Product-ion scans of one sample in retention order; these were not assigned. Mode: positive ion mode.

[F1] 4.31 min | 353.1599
353.1617[100.0]
335.1544[75.4]
289.1075[71.1]
335.1140[70.6]
243.1012[59.9]
289.1435[58.0]
307.1194[51.3]
317.1025[51.1]
317.1397[49.3]
261.1104[48.4]
229.1223[47.1]
271.1320[44.4]
173.0961[40.4]
243.1379[40.3]
203.1064[40.0]
157.1011[39.8]
336.1447[39.3]
201.0909[38.8]
229.0864[37.3]
187.1119[37.3]
215.1065[36.1]
271.0986[35.8]
199.1112[35.2]
185.0961[33.7]
275.1254[33.0]
171.1168[32.2]
159.1168[31.8]
321.1443[31.5]
219.1021[30.7]
145.1012[30.6]
183.1171[28.6]
189.0904[28.6]
109.0648[28.1]
227.1080[28.1]
299.1277[26.8]
201.1276[26.5]

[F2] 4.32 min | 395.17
377.1198[100.0]
331.1183[76.5]
285.1123[63.6]
349.1296[63.0]
377.1640[60.5]
359.1104[57.0]
313.1066[55.9]
331.1543[50.6]
243.1005[47.0]
313.1429[46.3]
271.0971[44.8]
257.1169[43.7]
215.1063[42.3]
359.1525[42.1]
303.1237[41.0]
239.1074[39.2]
211.1126[37.4]
267.1379[36.5]
227.1059[35.3]
317.1037[32.9]
289.1068[32.8]
213.1277[32.0]
245.1174[31.2]
341.1396[30.9]
231.1016[30.8]
199.1123[30.5]
203.1068[29.4]
157.1012[28.6]
287.1292[28.3]
171.1169[28.2]
229.1225[28.0]
183.1172[27.9]
143.0858[27.6]
271.1323[27.4]
159.0805[27.3]
187.1120[27.0]

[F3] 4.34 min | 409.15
409.1518[100.0]
391.1393[74.2]
345.1349[53.5]
327.1229[49.9]
373.1305[47.7]
363.1468[34.1]
299.1274[33.5]
317.1393[28.5]
285.1126[28.0]
227.1075[26.8]
331.1207[24.9]
239.1082[24.4]
271.1318[24.3]
211.1126[24.1]
253.1225[22.7]
355.1174[21.7]
201.0919[20.6]
197.0965[20.6]
257.1170[20.2]
255.1358[20.0]
303.1222[19.6]
213.0910[19.4]
255.1020[19.2]
271.0976[19.1]
199.1119[18.7]
237.1278[18.6]
283.1328[18.2]
159.0807[18.0]
213.1269[18.0]
349.1327[18.0]
225.1279[17.1]
173.0961[17.0]
183.1170[17.0]
309.1121[16.8]
345.0968[16.6]
229.1232[16.6]

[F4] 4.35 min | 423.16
405.1643[100.0]
341.1397[92.6]
359.1552[66.9]
387.1475[63.8]
299.1280[61.6]
359.1089[58.0]
391.1495[52.0]
313.1436[50.0]
227.1066[47.5]
285.1122[47.0]
377.1195[45.9]
239.1065[45.4]
313.1078[41.4]
331.1180[41.3]
405.1163[41.2]
253.1226[40.0]
331.1552[39.9]
267.1010[39.8]
121.0647[38.9]
295.1324[38.7]
369.1358[38.4]
269.1177[37.8]
327.1234[37.4]
225.1274[37.1]
317.1406[36.6]
341.1022[36.3]
285.1489[35.7]
177.0912[35.4]
377.1620[35.4]
157.1019[35.2]
255.1017[33.9]
281.1170[33.2]
213.0913[33.2]
271.1331[32.6]
267.1366[31.6]
215.1076[30.9]

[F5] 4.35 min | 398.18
363.1448[100.0]
381.1589[73.3]
317.1385[70.6]
345.1334[65.5]
363.1064[51.3]
381.1096[44.4]
380.1302[41.6]
335.1500[40.7]
398.1845[39.6]
299.1273[36.7]
334.1317[33.8]
345.0959[33.5]
257.1178[28.9]
335.1120[27.7]
317.1017[26.7]
271.1335[26.4]
215.1061[25.2]
327.1223[24.2]
285.1115[23.3]
362.1258[22.9]
352.1400[22.6]
289.1063[22.3]
271.0963[22.2]
321.1341[21.9]
320.1134[20.5]
299.0903[20.0]
243.1018[19.9]
243.1378[19.8]
380.1747[19.1]
229.1223[18.8]
303.1220[18.6]
289.1423[18.3]
227.1066[17.9]
201.0912[17.8]
338.1231[17.1]
366.1165[16.7]

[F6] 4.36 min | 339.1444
339.1475[100.0]
321.1377[89.0]
275.1278[75.9]
303.1230[74.4]
293.1389[61.8]
215.1071[53.6]
257.1174[50.8]
187.1123[47.8]
229.1227[46.7]
173.0963[45.8]
322.1298[43.5]
189.0910[43.3]
233.1156[41.9]
229.0866[41.8]
161.0957[38.6]
247.1319[38.2]
275.0931[37.4]
201.0921[37.4]
159.0809[36.3]
247.0955[35.8]
307.1270[35.1]
321.0976[34.4]
175.0752[33.8]
293.1010[33.7]
159.1167[33.6]
191.1069[33.2]
185.1328[32.5]
219.1015[32.2]
177.0919[32.2]
109.0647[32.1]
171.1171[32.1]
105.0700[31.5]
187.0754[31.4]
205.1221[31.3]
261.1132[31.2]
119.0855[30.9]

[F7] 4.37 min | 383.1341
365.1193[100.0]
319.1183[97.1]
301.1067[90.4]
347.1129[89.2]
273.1125[80.5]
337.1284[75.7]
301.1431[69.7]
231.1020[57.9]
227.1064[57.8]
291.1228[56.0]
213.0920[54.0]
259.0959[53.8]
365.1690[52.7]
347.1515[52.7]
245.1171[51.7]
229.1226[51.6]
329.1385[49.0]
127.0753[46.3]
199.1118[46.2]
189.0908[45.5]
203.1070[45.4]
319.1534[45.4]
215.1075[45.2]
213.1273[44.9]
159.1172[44.5]
217.0860[44.5]
187.1124[43.9]
329.1005[43.8]
185.0966[43.2]
366.1630[42.7]
171.1168[42.7]
277.1073[42.5]
157.1015[41.8]
93.0699[40.8]
287.0933[40.5]
217.1215[40.2]

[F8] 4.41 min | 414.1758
379.1387[100.0]
361.1277[65.7]
333.1328[64.3]
397.1505[47.7]
315.1216[44.3]
414.1705[42.4]
351.1442[38.9]
287.1272[30.9]
343.1178[29.7]
379.1001[24.0]
273.1122[23.4]
351.1066[22.8]
319.1169[22.4]
305.1376[21.9]
241.1223[20.9]
227.1078[19.5]
255.1018[18.1]
337.1266[17.1]
269.1159[17.0]
83.0493[16.1]
215.1073[15.4]
243.1376[15.3]
333.0949[15.3]
301.1060[15.1]
297.1119[15.1]
245.1172[15.0]
305.1015[15.0]
259.1329[14.6]
361.1654[14.5]
289.1427[13.9]
315.1580[13.9]
291.1227[13.7]
261.1116[13.7]
213.0906[13.6]
397.1096[13.5]
350.1283[13.5]

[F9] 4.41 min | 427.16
83.0493[100.0]
345.1337[40.3]
363.1452[32.5]
127.0754[30.3]
391.1389[30.1]
317.1379[28.5]
141.0908[25.7]
409.1529[25.2]
257.1173[24.8]
331.1187[23.3]
109.0652[22.9]
392.1366[22.1]
299.1270[21.7]
81.0700[21.2]
303.1204[20.6]
289.1075[20.2]
123.0805[20.0]
285.1112[20.0]
373.1286[19.6]
271.1329[19.6]
243.1015[19.3]
245.1171[18.7]
410.1500[18.4]
163.0761[17.9]
215.1075[17.8]
275.1281[17.6]
349.1292[17.0]
271.0967[16.5]
201.0910[15.9]
255.1383[15.8]
101.0597[15.7]
313.1073[15.7]
217.0868[15.7]
241.1226[15.3]
301.1438[15.3]
327.1237[15.2]

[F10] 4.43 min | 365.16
347.1535[100.0]
329.1392[78.0]
301.1433[76.2]
347.1150[71.8]
319.1189[56.1]
301.1079[54.7]
255.1014[48.8]
333.1439[47.1]
319.1563[46.2]
273.1122[43.1]
213.0914[42.5]
185.0966[41.7]
255.1364[39.8]
215.1069[38.8]
283.1313[37.8]
187.1120[36.8]
227.1067[36.5]
211.1123[36.2]
199.1115[36.1]
213.1270[35.9]
241.1222[35.4]
229.1225[32.4]
329.1016[32.1]
231.1006[31.8]
259.0958[31.5]
259.1319[31.2]
171.1167[30.7]
287.1317[29.9]
159.0805[29.6]
241.0853[29.6]
283.1007[29.3]
173.0964[28.9]
159.1164[28.6]
273.1459[28.4]
333.1049[28.1]
305.1410[27.7]

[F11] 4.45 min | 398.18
363.1446[100.0]
381.1587[76.7]
317.1383[65.4]
345.1331[62.1]
363.1063[43.6]
381.1110[40.6]
335.1494[39.0]
299.1265[35.6]
335.1113[32.2]
271.1327[30.1]
380.1287[28.1]
303.1221[26.5]
334.1315[26.1]
317.1014[25.8]
362.1248[25.3]
229.1227[25.2]
289.1423[24.2]
321.1337[23.8]
327.1224[22.9]
227.1068[21.7]
257.1173[20.6]
380.1714[20.2]
316.1205[19.8]
243.1379[19.3]
281.1183[18.8]
245.1170[18.8]
289.1073[18.7]
215.1064[18.4]
345.1723[17.9]
187.1114[17.7]
275.1275[17.6]
159.0804[17.5]
271.0963[17.3]
157.1011[17.1]
243.1011[16.9]
273.1121[16.4]

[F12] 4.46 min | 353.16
289.1435[100.0]
335.1544[97.9]
335.1146[94.9]
289.1073[83.6]
191.0827[73.9]
317.1387[72.2]
261.1112[70.2]
307.1173[66.6]
229.1220[65.0]
271.1299[64.4]
215.1077[63.6]
157.1013[61.1]
243.1384[53.3]
317.1017[52.2]
243.1022[50.5]
321.1447[50.2]
271.0964[49.7]
201.0914[48.6]
187.1117[48.6]
321.1064[48.0]
199.1115[46.9]
336.1454[46.7]
159.1165[46.2]
173.0957[45.8]
203.1068[45.0]
275.1272[42.1]
225.1265[41.6]
171.1164[40.4]
211.1120[39.8]
217.1234[39.1]
247.0945[38.9]
245.1175[38.7]
307.1517[38.2]
145.1013[37.7]
119.0854[37.6]
219.1013[37.6]

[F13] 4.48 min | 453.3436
453.3438[100.0]
435.3333[71.7]
209.1650[40.1]
322.2488[39.2]
114.0915[32.9]
226.1917[11.7]
96.0808[11.3]
228.1596[8.9]
113.1074[6.2]
340.2599[5.8]
227.1759[5.1]
339.2762[2.8]
321.2635[2.8]
208.1812[2.1]
447.3462[2.0]
417.1563[1.9]
389.1625[1.7]
435.1732[1.6]
371.1493[1.6]

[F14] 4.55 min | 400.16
99.0441[100.0]
365.1227[85.7]
319.1176[59.1]
337.1281[54.5]
383.1304[50.6]
365.1617[48.3]
347.1499[47.5]
347.1122[43.3]
143.1067[43.2]
117.0547[41.8]
301.1425[36.2]
133.0859[34.2]
89.0599[32.9]
102.0915[31.7]
273.1123[31.6]
127.0754[30.5]
301.1061[27.6]
383.1752[25.3]
99.0806[25.1]
319.1540[24.2]
291.1227[23.8]
329.1381[22.0]
81.0702[21.4]
203.1064[20.9]
382.1531[20.0]
400.1658[19.3]
323.1116[19.1]
287.0916[18.4]
157.0861[18.3]
259.0970[17.7]
189.0911[17.2]
305.1376[17.1]
287.1273[16.5]
87.0442[16.4]
231.1013[16.4]
255.1379[16.3]

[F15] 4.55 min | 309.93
264.8679[100.0]
309.9254[58.1]
292.1187[2.5]

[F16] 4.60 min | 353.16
335.1517[100.0]
289.1432[95.0]
317.1386[94.6]
353.1603[90.3]
335.1133[88.5]
271.1326[81.3]
289.1074[73.6]
201.0901[62.0]
307.1184[61.3]
243.1381[60.7]
261.1103[59.0]
299.1269[57.3]
201.1279[54.9]
173.0962[52.6]
270.0795[52.6]
243.1009[51.4]
275.1290[50.0]
189.0912[49.9]
271.0965[48.8]
215.1073[48.4]
247.0958[47.7]
229.1225[47.1]
187.1120[46.3]
157.1016[44.2]
217.1235[43.4]
307.1544[43.3]
199.1116[42.4]
171.1167[42.3]
245.1169[42.1]
247.1328[41.5]
336.1458[41.4]
159.0810[38.8]
145.1013[38.1]
203.1070[36.9]
317.1024[36.6]
159.1165[36.4]

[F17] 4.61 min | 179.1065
179.1065[100.0]
133.1012[57.0]
161.0962[27.5]
107.0857[21.5]
105.0700[18.1]
93.0698[11.4]
133.0649[10.4]
91.0542[10.2]
119.0856[8.3]
121.0649[7.0]
137.0596[6.8]
151.1116[6.4]
95.0487[6.4]
138.0914[5.7]
109.0649[5.2]
137.0967[4.8]
109.1010[4.7]
161.0603[4.5]
123.0803[2.7]
151.0755[2.7]
119.0497[2.5]
135.1171[2.4]
109.0759[2.2]
95.0854[2.0]
79.0543[2.0]
123.0917[2.0]
81.0701[1.8]
162.1270[1.7]
135.0807[1.6]
107.0491[1.5]
89.9330[1.4]
123.1168[1.3]
128.0760[1.3]
115.0535[1.2]
149.0594[1.2]
117.8390[1.1]

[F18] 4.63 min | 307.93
262.8700[100.0]
263.1388[66.3]
307.9274[62.3]
290.1399[13.4]
262.1444[6.3]
290.1030[6.2]
262.1086[6.1]
272.1310[4.2]
276.1227[4.0]
119.0854[2.3]
121.0649[2.3]
276.0878[2.2]
291.1258[2.1]
248.1277[2.0]

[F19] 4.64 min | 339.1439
275.1273[100.0]
321.1350[99.0]
339.1393[97.9]
303.1226[88.0]
257.1170[69.7]
229.1218[67.9]
187.1116[59.8]
247.1325[55.4]
173.0960[55.3]
293.1384[53.3]
215.1070[50.9]
145.1013[46.7]
233.1167[43.1]
161.0965[42.5]
201.0906[40.6]
261.1092[39.3]
159.0805[38.2]
307.1278[38.0]
231.1372[36.3]
159.1169[35.9]
293.1012[35.5]
205.1234[35.3]
247.0946[35.2]
203.1062[35.1]
243.1011[33.2]
171.1167[32.9]
147.0804[32.5]
119.0853[31.2]
177.0910[30.6]
133.1014[30.5]
175.1116[30.3]
175.0750[29.9]
219.1019[29.4]
229.0862[29.3]
123.0803[29.2]
303.1589[28.1]

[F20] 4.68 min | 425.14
361.1269[100.0]
407.1296[92.8]
343.1542[87.7]
389.1172[87.2]
315.1217[75.0]
425.1346[75.0]
343.1170[62.1]
389.1703[61.8]
361.1695[59.5]
255.1022[58.7]
333.1346[58.4]
271.1315[56.9]
301.1065[50.1]
301.1427[49.1]
379.1410[49.0]
241.1232[48.5]
255.1377[46.2]
211.1124[45.4]
407.1760[44.9]
227.1070[44.8]
347.1124[42.7]
325.1435[41.8]
315.1588[41.2]
243.1017[40.9]
269.1165[40.9]
297.1124[40.9]
283.1320[40.7]
83.0494[40.6]
245.1174[40.0]
201.0913[40.0]
229.1230[39.1]
365.1243[38.5]
319.1175[37.3]
287.1270[37.2]
243.1381[37.1]
283.0963[36.6]

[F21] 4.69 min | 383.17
319.1182[100.0]
347.1504[74.7]
365.1172[67.5]
273.1127[62.5]
319.1543[62.1]
301.1430[59.0]
347.1121[58.9]
291.1232[57.1]
301.1065[55.5]
365.1648[50.2]
203.1073[50.0]
231.1027[49.3]
337.1284[49.1]
259.0957[47.3]
229.1222[47.0]
245.1154[46.5]
259.1324[44.2]
277.1073[42.8]
189.0913[41.9]
366.1619[41.8]
185.0966[41.7]
329.1389[40.6]
217.0863[39.7]
255.1372[39.4]
241.1216[38.7]
213.0916[37.7]
305.1012[37.7]
201.0903[37.7]
287.1280[37.6]
273.1486[36.6]
305.1383[36.6]
227.1070[36.4]
187.1119[34.7]
173.0966[34.5]
215.1061[34.0]
199.1123[33.4]

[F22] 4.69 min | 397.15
333.1332[100.0]
379.1363[98.7]
361.1281[94.0]
315.1217[80.9]
287.1271[79.9]
351.1449[62.5]
273.1115[59.5]
319.1173[58.5]
227.1072[49.6]
245.1172[48.7]
215.1066[47.3]
231.1009[47.2]
255.1023[47.2]
269.1165[47.1]
199.1127[47.0]
301.1062[45.9]
229.1232[44.4]
343.1173[43.2]
259.0961[42.5]
291.1246[41.1]
213.0907[40.7]
217.1229[39.6]
203.1061[39.4]
185.0962[38.8]
271.1322[38.3]
297.1102[38.1]
259.1339[37.7]
315.1579[37.5]
189.0908[37.2]
241.1223[36.6]
305.1371[36.4]
380.1400[36.3]
173.0960[35.9]
109.0647[35.4]
201.1270[35.4]
187.1116[34.9]

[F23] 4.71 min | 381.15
363.1458[100.0]
381.1539[94.5]
317.1393[84.4]
345.1345[80.5]
299.1281[74.7]
335.1514[59.5]
271.1330[52.2]
229.1222[51.0]
257.1181[46.0]
243.1382[44.2]
215.1061[42.6]
289.1440[41.5]
211.1121[38.5]
157.1018[38.0]
275.1285[37.0]
173.0956[36.9]
327.1234[35.7]
239.1081[34.5]
317.1026[34.2]
227.1074[33.3]
273.1486[33.1]
289.1082[33.1]
201.1276[33.0]
253.1227[32.4]
285.1125[31.6]
213.1263[31.0]
187.1118[30.3]
303.1229[29.6]
201.0907[29.5]
185.1326[29.3]
349.1415[29.3]
281.1175[29.2]
189.0912[29.0]
145.1016[28.1]
363.1081[28.1]
345.1713[27.9]

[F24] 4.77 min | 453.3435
453.3438[100.0]
435.3333[34.3]
209.1650[25.4]
210.1491[22.7]
100.1121[22.4]
226.1917[9.2]
336.2277[9.0]
182.1541[7.0]
326.2799[4.7]
139.0865[2.7]
128.0707[2.3]
111.0447[1.9]
228.1596[1.7]
417.3243[1.7]
227.1760[1.7]
83.0856[1.6]
335.2457[1.3]
127.0866[1.3]
308.2694[1.3]
447.3495[1.0]
435.1731[1.0]
389.1623[0.9]
140.0702[0.9]
192.1386[0.9]
417.1559[0.8]
147.1169[0.8]
343.3085[0.8]
100.0757[0.7]

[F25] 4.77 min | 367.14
303.1229[100.0]
349.1295[97.7]
331.1178[72.9]
321.1342[65.7]
257.1172[58.5]
275.1283[57.5]
215.1072[56.1]
331.1549[55.8]
349.1674[46.4]
229.1232[46.2]
261.1107[45.2]
285.1122[44.7]
243.1015[42.3]
83.0493[41.9]
187.1114[40.8]
303.1585[40.4]
173.0961[39.4]
289.1076[39.2]
171.1168[39.1]
199.1113[38.2]
285.1485[38.0]
201.0912[35.7]
243.1378[35.1]
159.1169[34.9]
217.1223[34.0]
136.0761[33.7]
241.1233[33.0]
157.1015[32.8]
123.0805[31.2]
259.1323[30.9]
203.1072[30.7]
159.0807[30.0]
211.1122[29.9]
143.0856[29.7]
147.0804[29.2]
231.1374[28.9]

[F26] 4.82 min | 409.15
409.1463[100.0]
345.1339[80.5]
391.1375[79.1]
299.1276[59.6]
373.1245[56.0]
363.1432[48.9]
327.1226[45.5]
285.1122[41.2]
317.1381[40.7]
303.1232[40.2]
157.1009[38.6]
215.1073[37.0]
257.1157[36.8]
211.1121[36.5]
345.1710[35.0]
373.1717[34.7]
216.1489[34.4]
243.1013[34.2]
227.1068[33.4]
189.0914[33.2]
255.1392[32.7]
313.1444[32.3]
213.1273[31.2]
201.0908[30.9]
243.1384[29.8]
177.0913[29.5]
267.1024[29.4]
349.1286[29.3]
229.1223[29.1]
391.1796[28.3]
185.0962[27.9]
109.0650[27.8]
327.1589[27.7]
173.0962[27.3]
331.1188[27.0]
301.1432[26.7]

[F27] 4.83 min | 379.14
379.1387[100.0]
361.1291[57.3]
315.1224[47.5]
333.1335[46.8]
361.1683[37.5]
86.0965[37.4]
315.1590[37.1]
343.1180[31.0]
287.1274[29.9]
227.1071[27.6]
273.1122[25.8]
255.1012[24.8]
241.1225[24.7]
213.1270[24.6]
297.1115[24.3]
297.1476[22.4]
343.1484[21.9]
186.1682[20.9]
269.1183[20.9]
199.1123[20.6]
213.0907[20.2]
245.1165[20.2]
157.1008[20.1]
255.1382[19.3]
269.1512[18.8]
301.1069[18.7]
185.1649[18.2]
229.1222[18.1]
201.0908[17.7]
259.1321[17.5]
211.1118[17.0]
271.1320[16.9]
185.0962[16.5]
216.1487[16.4]
231.1012[16.3]
215.1071[16.1]

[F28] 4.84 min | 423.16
359.1516[100.0]
341.1388[89.7]
405.1591[72.6]
387.1442[67.0]
313.1429[64.3]
299.1273[56.1]
377.1629[53.0]
281.1168[51.4]
345.1345[49.4]
253.1219[44.3]
241.1217[43.5]
369.1322[43.1]
216.1494[42.6]
271.1324[41.0]
257.1180[40.9]
185.0961[40.6]
255.1012[40.1]
239.1066[39.0]
331.1538[38.3]
406.1547[37.5]
227.1072[36.9]
229.1223[36.0]
255.1384[36.0]
215.1070[35.5]
391.1477[34.4]
211.1120[34.2]
267.1375[33.9]
315.1594[33.3]
405.1140[33.3]
287.1268[33.2]
295.1320[32.7]
135.0805[32.6]
173.0964[32.4]
359.1135[32.2]
163.0757[32.1]
197.0963[31.8]

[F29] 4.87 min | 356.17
321.1331[100.0]
339.1440[68.9]
275.1276[45.7]
293.1378[42.9]
303.1214[34.6]
257.1163[25.1]
321.1705[23.4]
229.1223[20.7]
293.1012[19.0]
233.1157[18.9]
321.0961[18.7]
303.1585[18.3]
247.1331[18.1]
215.1069[17.8]
338.1606[17.7]
187.1115[16.4]
279.1230[16.4]
145.1013[16.2]
159.1172[16.1]
219.1016[15.2]
177.0910[15.2]
203.1065[14.6]
261.1116[13.0]
231.1009[12.7]
231.1371[12.5]
171.1169[12.4]
161.0964[12.4]
217.1227[12.2]
173.0960[11.8]
189.0910[11.7]
133.1010[11.6]
339.1068[11.6]
109.0649[11.6]
119.0858[11.5]
105.0700[11.4]
201.0906[11.1]

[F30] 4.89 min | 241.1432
167.0703[100.0]
109.1012[64.4]
241.1433[60.0]
97.0648[50.3]
163.1116[42.4]
195.1011[32.8]
139.0754[29.3]
185.0808[26.7]
205.1226[23.8]
223.1330[23.5]
99.0441[22.9]
137.0960[19.8]
125.0597[18.1]
111.0439[16.6]
181.0866[15.1]
135.0804[14.1]
129.0546[14.1]
163.0754[14.0]
111.0804[13.1]
107.0856[11.0]
223.0964[10.2]
95.0852[10.0]
159.1169[9.5]
145.1011[9.3]
93.0696[9.2]
177.1273[9.2]
121.1012[9.1]
83.0493[8.6]
119.0854[8.0]
177.0912[7.9]
147.0806[7.9]
187.1118[7.8]
149.0600[7.6]
149.0964[7.6]
121.0648[7.4]
109.0648[7.1]

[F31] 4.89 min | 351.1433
351.1461[100.0]
333.1339[71.6]
287.1279[60.7]
305.1380[48.2]
241.1224[42.9]
315.1233[38.0]
319.1086[37.7]
259.1320[35.1]
227.1071[32.5]
245.1165[32.2]
269.1169[30.1]
243.1373[29.7]
161.0964[29.7]
185.0959[27.4]
273.1126[27.1]
217.1223[27.1]
199.1108[26.6]
171.1169[25.1]
315.1590[24.7]
333.1720[23.4]
157.1012[22.4]
213.1271[22.4]
231.1008[21.2]
187.1122[21.2]
231.1381[20.8]
189.0903[20.3]
159.0803[19.9]
213.0910[19.5]
201.0910[19.0]
229.1218[18.6]
109.0655[18.1]
203.1063[18.0]
201.1272[17.2]
175.0755[17.0]
173.0960[16.9]
215.1069[16.4]

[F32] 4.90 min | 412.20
377.1600[100.0]
377.1221[80.7]
349.1282[70.2]
359.1495[69.0]
331.1540[66.3]
395.1252[62.4]
395.1712[56.2]
313.1428[54.4]
331.1164[41.1]
412.2028[38.0]
359.1116[30.2]
349.1651[28.0]
394.1448[27.7]
341.1383[26.9]
303.1229[25.8]
271.1322[25.3]
335.1121[23.1]
285.1117[22.8]
285.1476[22.8]
257.1166[22.0]
313.1065[21.9]
299.1268[21.6]
199.1114[21.4]
348.1496[21.3]
287.1277[21.1]
317.1393[20.0]
243.1021[19.5]
271.0966[19.4]
225.1275[18.9]
295.1321[18.8]
303.1597[17.9]
189.0912[17.9]
317.1014[17.6]
173.0956[17.6]
334.1308[17.3]
165.0909[17.1]

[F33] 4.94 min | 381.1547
381.1600[100.0]
317.1383[65.6]
363.1451[59.6]
345.1333[49.5]
299.1271[42.6]
271.1324[39.9]
215.1066[36.8]
229.1220[30.5]
335.1487[30.2]
185.1322[29.4]
257.1160[28.0]
303.1228[27.6]
289.1430[27.2]
157.1014[23.3]
327.1224[23.2]
211.1118[23.0]
173.0957[22.4]
171.1169[22.2]
275.1275[22.2]
243.1002[21.3]
183.1165[21.1]
253.1227[20.9]
199.1116[20.5]
203.1066[20.2]
239.1077[20.1]
363.1042[19.2]
261.1105[18.4]
243.1376[17.9]
345.1714[17.5]
187.1119[17.5]
285.1118[17.5]
159.1169[17.4]
145.1010[17.2]
335.1122[17.1]
255.1383[16.9]
321.1352[16.9]

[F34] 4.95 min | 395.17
395.1722[100.0]
377.1646[95.7]
331.1544[88.5]
359.1501[80.2]
331.1179[70.2]
313.1431[62.2]
377.1232[58.4]
349.1267[52.8]
271.1316[52.0]
285.1484[51.8]
257.1167[47.5]
271.0980[46.6]
243.1379[46.3]
215.1067[44.9]
349.1632[44.7]
225.1271[44.3]
299.1275[42.9]
229.1223[42.7]
211.1125[41.4]
185.0961[39.9]
303.1237[39.5]
201.0907[39.3]
227.1080[39.2]
285.1115[39.1]
317.1376[38.8]
157.1010[38.7]
241.1224[37.4]
183.1171[37.4]
289.1074[36.9]
145.1016[36.6]
173.0970[36.2]
199.1125[36.1]
239.1074[36.0]
267.1381[35.7]
229.0869[35.0]
187.1117[34.6]

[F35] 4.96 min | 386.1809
351.1441[100.0]
305.1376[59.1]
333.1329[58.1]
369.1542[49.9]
287.1275[38.5]
323.1489[36.8]
259.1325[27.8]
291.1223[23.4]
273.1119[21.9]
351.1066[19.4]
315.1212[19.2]
217.1225[18.9]
245.1160[18.7]
333.1691[18.0]
323.1119[17.2]
227.1060[16.6]
203.1068[15.6]
83.0493[14.5]
189.0912[14.1]
309.1328[13.3]
369.1155[13.0]
277.1427[12.9]
337.1278[12.8]
187.1119[12.7]
241.1224[12.2]
333.0960[12.2]
243.1381[12.0]
199.1117[12.0]
305.1024[11.9]
263.1281[11.9]
255.1014[11.8]
277.1066[11.5]
269.1166[11.2]
231.1378[10.8]
201.0910[10.4]
215.1062[10.1]

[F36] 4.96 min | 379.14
379.1387[100.0]
361.1262[51.9]
315.1224[48.4]
343.1546[38.6]
287.1273[38.0]
333.1340[37.5]
361.1700[36.4]
269.1170[34.8]
315.1588[32.8]
343.1169[31.8]
241.1215[29.2]
227.1069[27.4]
273.1119[25.8]
297.1475[25.7]
199.1119[23.6]
269.1510[22.4]
255.1027[22.3]
333.1698[21.6]
109.0650[21.5]
157.1010[21.4]
243.1378[20.9]
301.1102[20.8]
255.1361[20.7]
301.1435[20.2]
297.1116[19.9]
347.1223[19.6]
185.0959[19.5]
173.0957[19.5]
229.1224[19.2]
225.1279[19.0]
183.1165[18.6]
120.0809[18.6]
245.1158[18.5]
211.1119[18.0]
171.1170[17.6]
161.0958[17.1]

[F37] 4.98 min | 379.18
361.1288[100.0]
89.0597[97.5]
379.1801[96.8]
315.1226[83.4]
343.1174[73.5]
315.1586[68.3]
361.1669[67.8]
297.1483[65.9]
333.1332[63.6]
343.1552[61.6]
133.0858[59.3]
269.1173[58.8]
287.1288[55.6]
227.1067[51.9]
273.1125[43.5]
241.1217[42.8]
255.1380[40.9]
259.1319[40.2]
255.1010[39.7]
269.1497[39.6]
301.1123[39.6]
245.1155[38.7]
301.1428[38.6]
297.1120[38.5]
347.1602[37.7]
185.0954[37.5]
157.1013[36.2]
199.1117[35.9]
225.1271[35.1]
213.1273[35.0]
211.1124[34.2]
329.1483[33.5]
271.1332[32.8]
223.1120[32.6]
213.0916[32.1]
201.1267[31.5]

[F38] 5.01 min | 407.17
407.1728[100.0]
389.1639[66.2]
325.1442[50.7]
343.1557[48.9]
297.1482[44.5]
283.1328[35.9]
371.1479[34.3]
389.1220[32.6]
227.1070[30.7]
175.0759[29.7]
199.1114[29.7]
343.1176[29.5]
361.1667[29.3]
255.1375[28.4]
301.1437[27.6]
255.1023[26.3]
253.1226[25.6]
361.1291[24.7]
329.1407[23.2]
315.1587[23.1]
269.1175[22.6]
173.0965[22.5]
195.1176[22.2]
197.1329[22.0]
297.1129[21.4]
213.0914[21.3]
325.1065[21.2]
223.1128[20.8]
203.1069[20.7]
353.1392[20.7]
83.0494[20.6]
231.1014[20.5]
269.1545[20.1]
315.1224[20.0]
243.1389[19.5]
209.1337[19.2]

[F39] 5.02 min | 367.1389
367.1341[100.0]
349.1288[80.6]
303.1228[69.3]
321.1332[59.6]
215.1071[48.4]
331.1172[48.4]
285.1115[44.5]
257.1172[42.5]
331.1547[42.3]
243.1011[38.8]
275.1274[38.6]
261.1116[38.4]
303.1583[37.9]
349.1665[34.1]
285.1479[33.3]
229.1222[33.2]
259.1328[32.4]
173.0962[31.0]
199.1119[30.4]
187.1120[28.0]
257.1533[27.1]
289.1075[26.7]
159.1169[26.5]
203.1064[25.8]
157.1015[25.8]
313.1428[25.7]
83.0491[25.6]
201.1272[24.8]
243.1375[24.3]
307.1184[24.0]
217.1225[23.8]
271.0968[23.6]
171.1166[23.3]
185.1323[22.4]
189.0905[22.1]
201.0919[21.9]

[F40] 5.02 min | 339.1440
339.1444[100.0]
321.1333[82.8]
275.1274[68.4]
303.1218[67.6]
229.1221[53.4]
257.1179[51.3]
293.1376[51.2]
215.1071[49.4]
187.1116[43.1]
233.1164[42.8]
247.1326[38.9]
145.1010[37.5]
231.1382[36.4]
201.0914[35.0]
159.1168[34.4]
173.0963[33.0]
219.1013[32.6]
261.1115[32.3]
303.1583[28.8]
322.1310[27.6]
272.0913[27.5]
191.1064[27.0]
321.0944[26.9]
201.1281[26.2]
203.1060[26.2]
161.0960[26.0]
175.1113[25.3]
171.1165[24.8]
177.0910[24.6]
83.0492[24.2]
279.1214[24.1]
189.0909[23.7]
185.1321[23.6]
173.1322[23.3]
119.0855[23.3]
159.0804[23.2]

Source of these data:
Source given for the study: environmental samples
Acquired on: Q Exactive
Preparation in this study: Dissolved organic matter extracted by solid phase extraction (PPL); untargeted LC-MS/MS on a Q Exactive.
Run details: extract: solid phase extraction PPL; material: coral reef dissolved organic matter (PPL extract); setting: coral reef incubation experiment
Study: Coral reef DOM - REACTOME Hawaii 2017
Tags: Coral, Incubation, Marine DOM
